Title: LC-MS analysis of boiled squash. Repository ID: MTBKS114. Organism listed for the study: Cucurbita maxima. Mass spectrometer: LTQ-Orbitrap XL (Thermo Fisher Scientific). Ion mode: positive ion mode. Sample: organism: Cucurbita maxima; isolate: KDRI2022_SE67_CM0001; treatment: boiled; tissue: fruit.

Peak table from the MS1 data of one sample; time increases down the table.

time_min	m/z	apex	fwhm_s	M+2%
0.06	132.004	1.5e6	12	-
0.20	145.035	7.1e5	10	-
0.23	132.004	1.3e6	12	-
0.55	132.004	1.2e6	14	-
0.58	145.035	7.0e5	12	-
0.75	158.003	1.8e6	35	-
0.95	171.149	8.6e5	22	-
1.44	132.004	7.8e5	14	-
1.50	158.003	1.5e6	30	-
1.53	171.149	8.9e5	16	-
1.56	132.004	6.9e5	14	-
1.71	171.149	8.8e5	7	-
1.73	158.003	1.5e6	10	-
1.94	158.003	1.4e6	30	-
2.35	171.149	9.3e5	40	-
2.38	158.003	1.3e6	11	-
2.61	158.003	1.3e6	42	-
3.06	171.149	9.6e5	16	-
3.38	171.149	9.5e5	25	-
3.47	195.088	1.3e6	48	-
3.47	158.003	1.1e6	51	-
3.86	171.149	9.0e5	16	-
4.03	203.223	9.8e5	26	-
4.09	158.003	9.3e5	7	-
4.15	195.088	1.3e6	26	-
4.18	171.149	9.6e5	19	-
4.32	146.165	2.1e6	15	-
4.55	171.149	9.5e5	44	-
4.60	112.006	1.4e6	5	-
4.65	151.035	4.1e7	6	20
4.65	125.986	2.8e6	6	-
4.68	156.014	2.8e6	7	-
4.70	111.010	4.2e6	6	-
4.73	110.009	4.5e7	9	14
4.73	129.020	9.8e5	12	6
4.73	151.037	7.3e5	12	87
4.75	223.989	1.4e7	13	28
4.75	128.019	9.2e6	10	11
4.75	382.928	7.2e5	13	-
4.77	151.035	6.4e7	10	14
4.77	265.015	1.3e7	13	28
4.77	152.036	8.0e6	9	6
4.77	125.986	6.0e6	12	-
4.77	111.010	5.4e6	9	3
4.77	169.046	4.9e6	13	13
4.77	242.000	4.7e6	13	27
4.77	239.967	3.5e6	12	14
4.77	152.038	3.4e6	9	13
4.77	156.014	3.4e6	7	14
4.77	167.013	2.8e6	12	-
4.77	423.955	1.9e6	10	49
4.77	309.974	1.1e6	13	33
4.77	200.973	1.1e6	13	27
4.77	268.948	1.0e6	13	-
4.77	182.962	8.2e5	13	26
4.77	283.026	7.8e5	13	-
4.77	102.034	7.5e5	10	-
4.77	263.933	6.2e5	9	63
4.77	198.940	6.1e5	12	11
4.80	110.009	4.0e7	7	16
4.80	128.019	7.8e6	8	13
4.80	251.160	6.4e5	8	-
4.88	547.935	7.5e5	14	-
4.93	195.088	1.2e6	13	-
5.07	158.003	7.2e5	25	-
5.10	130.086	1.8e6	11	15
5.10	148.116	9.8e5	5	-
5.13	131.081	5.0e6	5	2
5.13	130.086	1.7e6	8	77
5.13	195.088	1.3e6	10	-
5.13	133.097	6.0e5	8	-
5.16	147.113	2.0e7	8	-
5.16	203.223	1.3e6	21	-
5.16	171.149	9.5e5	11	-
5.18	131.081	2.4e7	6	-
5.24	131.082	1.6e7	6	1
5.24	189.160	6.6e5	5	-
5.26	156.077	1.9e6	24	-
5.26	206.993	1.7e6	8	15
5.26	290.954	1.2e6	8	-
5.26	374.916	7.2e5	8	-
5.26	1139.652	6.9e5	27	-
5.31	122.925	1.5e7	8	-
5.34	212.842	5.7e6	6	-
5.34	296.804	3.0e6	8	-
5.34	380.765	2.6e6	8	-
5.34	124.923	2.4e6	6	-
5.34	464.726	1.8e6	8	-
5.34	174.886	1.2e6	6	-
5.34	214.840	1.2e6	6	-
5.34	382.763	9.2e5	8	-
5.34	554.644	8.4e5	6	-
5.34	298.802	7.8e5	8	-
5.34	470.683	7.5e5	6	-
5.34	466.724	7.5e5	8	-
5.34	386.721	7.4e5	6	-
5.36	548.688	1.5e6	8	-
5.36	632.649	1.0e6	8	-
5.36	550.686	8.0e5	8	-
5.36	716.611	8.0e5	8	72
5.36	634.647	6.3e5	8	-
5.42	189.160	4.7e6	12	-
5.42	273.136	9.7e5	21	-
5.42	274.873	6.1e5	15	-
5.44	122.925	2.8e7	10	15
5.44	290.847	1.4e7	9	29
5.44	206.886	1.3e7	10	22
5.44	542.731	5.6e6	9	47
5.44	458.770	4.9e6	9	44
5.44	374.808	3.5e6	9	34
5.44	626.693	2.6e6	7	57
5.44	710.654	2.1e6	7	71
5.44	794.616	1.8e6	7	82
5.44	175.119	1.7e6	7	-
5.44	878.577	1.4e6	7	94
5.44	962.539	9.2e5	7	-
5.44	964.537	8.8e5	6	34
5.44	1048.498	6.6e5	6	-
5.44	546.727	6.1e5	9	-
5.46	194.033	6.6e5	18	-
5.49	189.160	1.3e7	4	-
5.49	334.992	3.5e6	6	21
5.49	418.953	2.8e6	6	-
5.49	586.876	2.2e6	6	-
5.49	134.081	2.1e6	4	-
5.49	502.915	2.0e6	6	-
5.49	670.838	2.0e6	6	-
5.49	175.144	1.1e6	4	-
5.49	672.836	9.2e5	6	-
5.49	588.874	8.8e5	6	-
5.49	754.799	8.2e5	6	-
5.49	420.951	7.9e5	6	-
5.49	504.913	6.6e5	6	-
5.51	175.119	1.1e8	4	-
5.51	213.075	1.5e7	6	7
5.51	176.122	6.8e6	8	-
5.51	251.031	6.5e6	6	12
5.51	349.231	4.4e6	4	-
5.51	123.594	1.8e6	6	-
5.51	176.116	1.5e6	8	-
5.51	297.036	1.2e6	6	-
5.51	196.048	7.3e5	6	-
5.51	246.181	6.6e5	6	-
5.54	196.082	8.9e5	12	-
5.56	337.172	2.0e6	7	-
5.56	336.949	8.7e5	9	-
5.59	304.150	1.8e6	9	-
5.59	106.086	1.3e6	6	-
5.59	133.061	1.2e6	6	-
5.59	174.896	8.9e5	6	-
5.59	867.238	7.5e5	7	-
5.59	106.050	7.2e5	5	-
5.59	266.160	6.8e5	7	-
5.61	543.132	4.9e6	7	7
5.61	298.993	1.7e6	7	8
5.61	505.176	8.4e5	7	-
5.64	175.119	8.6e6	6	-
5.64	381.079	7.4e6	9	7
5.64	203.103	1.7e6	9	-
5.64	723.196	1.2e6	7	-
5.64	682.240	1.0e6	6	-
5.64	360.150	1.0e6	9	-
5.64	438.101	6.8e5	7	-
5.64	603.153	6.6e5	7	-
5.66	448.166	4.6e6	7	2
5.66	520.187	4.3e6	7	3
5.66	441.100	2.2e6	7	2
5.66	134.045	1.7e6	4	-
5.66	343.123	1.7e6	9	-
5.66	179.074	1.2e6	9	21
5.66	388.181	1.0e6	10	-
5.66	225.087	8.9e5	7	-
5.66	610.219	6.8e5	7	-
5.68	133.061	7.4e7	4	1
5.68	475.177	1.1e7	7	3
5.68	106.050	8.6e6	7	-
5.68	106.086	6.6e6	6	-
5.68	393.090	1.8e6	9	2
5.68	147.076	1.6e6	4	-
5.68	637.230	1.5e6	9	5
5.68	116.034	9.7e5	4	-
5.68	189.135	8.6e5	7	-
5.68	279.047	7.1e5	9	-
5.71	268.139	5.8e6	7	1
5.71	705.185	6.8e5	9	-
5.73	133.061	7.8e7	6	1
5.73	134.045	5.1e7	4	2
5.73	135.048	2.2e6	4	-
5.73	799.283	2.0e6	7	-
5.73	104.107	6.8e5	4	-
5.76	476.161	1.2e7	8	3
5.76	189.135	8.6e6	6	-
5.76	116.034	8.6e6	6	-
5.76	800.267	3.8e6	8	7
5.76	120.066	1.5e6	4	-
5.78	134.045	1.0e8	8	1
5.78	116.034	8.9e6	6	-
5.78	135.048	4.6e6	9	-
5.78	394.074	2.3e6	8	-
5.81	147.076	1.2e8	9	1
